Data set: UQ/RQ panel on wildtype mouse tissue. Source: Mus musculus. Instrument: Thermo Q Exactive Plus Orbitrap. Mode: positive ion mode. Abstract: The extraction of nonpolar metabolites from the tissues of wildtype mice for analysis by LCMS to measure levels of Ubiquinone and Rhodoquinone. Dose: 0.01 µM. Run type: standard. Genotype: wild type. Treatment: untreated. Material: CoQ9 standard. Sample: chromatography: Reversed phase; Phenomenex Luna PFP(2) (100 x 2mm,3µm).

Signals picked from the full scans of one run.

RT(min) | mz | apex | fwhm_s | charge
0.04 | 605.5 | 9.8e3 | 2 | -
0.05 | 625.5 | 1.3e4 | 2 | -
0.06 | 817.7 | 1.1e4 | 4 | -
0.06 | 663.5 | 5.2e4 | 2 | -
0.06 | 603.5 | 1.8e4 | 5 | -
0.08 | 625.5 | 1.3e4 | 1 | -
0.10 | 909.5 | 2.1e4 | 1 | -
0.11 | 603.5 | 1.7e4 | 2 | -
0.12 | 762.6 | 4.3e4 | 16 | -
0.12 | 909.5 | 2.1e4 | 2 | -
0.12 | 817.7 | 1.1e4 | 2 | -
0.12 | 605.5 | 9.2e3 | 3 | -
0.14 | 817.7 | 1.0e4 | 1 | -
0.14 | 625.5 | 1.4e4 | 2 | -
0.15 | 909.5 | 1.9e4 | 2 | -
0.15 | 603.5 | 1.7e4 | 2 | 1
0.15 | 817.7 | 1.2e4 | 1 | -
0.15 | 605.5 | 8.9e3 | 1 | -
0.16 | 625.5 | 1.4e4 | 1 | -
0.16 | 611.2 | 1.1e4 | 15 | -
0.17 | 909.5 | 2.0e4 | 1 | -
0.18 | 817.7 | 9.5e3 | 2 | -
0.18 | 909.5 | 2.1e4 | 4 | -
0.22 | 603.5 | 1.5e4 | 2 | -
0.22 | 605.5 | 9.5e3 | 3 | 1
0.22 | 610.2 | 1.8e4 | 15 | -
0.22 | 625.5 | 1.4e4 | 1 | -
0.23 | 817.7 | 1.2e4 | 3 | -
0.24 | 630.6 | 1.2e4 | 15 | -
0.25 | 817.7 | 1.0e4 | 1 | -
0.27 | 610.2 | 1.7e4 | 12 | -
0.27 | 605.5 | 9.7e3 | 1 | -
0.27 | 817.7 | 8.6e3 | 1 | -
0.27 | 909.5 | 1.8e4 | 1 | -
0.27 | 625.5 | 1.3e4 | 2 | -
0.28 | 684.2 | 2.6e4 | 31 | -
0.28 | 603.5 | 1.8e4 | 2 | -
0.28 | 909.5 | 1.9e4 | 1 | -
0.28 | 625.5 | 1.3e4 | 1 | -
0.29 | 605.5 | 9.8e3 | 2 | 1
0.30 | 647.5 | 2.0e4 | 2 | -
0.30 | 817.7 | 1.2e4 | 2 | -
0.30 | 611.2 | 1.0e4 | 8 | -
0.30 | 603.5 | 1.8e4 | 4 | -
0.30 | 625.5 | 1.4e4 | 1 | -
0.31 | 648.5 | 1.1e4 | 2 | -
0.32 | 909.5 | 2.1e4 | 3 | -
0.32 | 817.7 | 1.1e4 | 1 | -
0.33 | 605.5 | 9.7e3 | 1 | -
0.34 | 817.7 | 1.0e4 | 1 | -
0.34 | 651.5 | 1.1e4 | 13 | -
0.35 | 647.5 | 2.0e4 | 1 | -
0.35 | 909.5 | 2.2e4 | 1 | -
0.35 | 625.5 | 1.2e4 | 2 | -
0.36 | 603.5 | 1.9e4 | 1 | -
0.37 | 603.5 | 1.7e4 | 2 | -
0.38 | 909.5 | 1.9e4 | 1 | -
0.39 | 817.7 | 1.1e4 | 3 | -
0.39 | 605.5 | 1.0e4 | 2 | -
0.40 | 630.6 | 1.2e4 | 2 | -
0.40 | 647.5 | 1.9e4 | 1 | -
0.40 | 603.5 | 1.6e4 | 1 | -
0.40 | 909.5 | 2.2e4 | 1 | -
0.42 | 629.5 | 3.2e4 | 1 | -
0.42 | 941.5 | 9.5e3 | 4 | -
0.43 | 817.7 | 8.8e3 | 2 | -
0.43 | 909.5 | 1.9e4 | 1 | -
0.44 | 629.5 | 3.2e4 | 1 | -
0.44 | 702.4 | 1.2e4 | 1 | 1
0.45 | 702.4 | 1.2e4 | 2 | 1
0.45 | 614.4 | 1.1e4 | 2 | 1
0.45 | 611.2 | 9.0e3 | 2 | -
0.45 | 758.2 | 1.7e4 | 14 | -
0.45 | 672.5 | 1.1e4 | 2 | -
0.45 | 658.4 | 1.1e4 | 3 | 1
0.45 | 839.6 | 9.4e3 | 3 | -
0.45 | 600.5 | 8.8e3 | 3 | -
0.46 | 614.4 | 1.2e4 | 2 | -
0.46 | 610.2 | 1.7e4 | 1 | -
0.46 | 605.5 | 1.3e4 | 3 | -
0.46 | 602.5 | 9.5e3 | 8 | -
0.46 | 772.6 | 8.8e3 | 4 | -
0.46 | 839.6 | 1.1e4 | 1 | -
0.47 | 603.5 | 2.3e4 | 4 | 1
0.47 | 817.7 | 1.6e4 | 4 | -
0.47 | 625.5 | 2.2e4 | 10 | -
0.47 | 862.6 | 1.5e4 | 3 | 1
0.47 | 644.5 | 1.2e4 | 4 | 1
0.47 | 635.5 | 1.0e4 | 2 | -
0.47 | 767.5 | 8.7e3 | 4 | -
0.47 | 903.6 | 8.5e3 | 9 | -
0.47 | 647.5 | 2.4e4 | 2 | 1
0.47 | 838.6 | 2.0e4 | 3 | 1
0.47 | 774.6 | 2.0e4 | 6 | 1
0.47 | 807.6 | 1.9e4 | 4 | -
0.47 | 768.6 | 1.6e4 | 4 | 1
0.47 | 701.4 | 1.5e4 | 4 | 1
0.47 | 651.5 | 1.5e4 | 2 | 1
0.47 | 746.6 | 1.4e4 | 4 | 1
0.47 | 735.6 | 1.3e4 | 5 | -
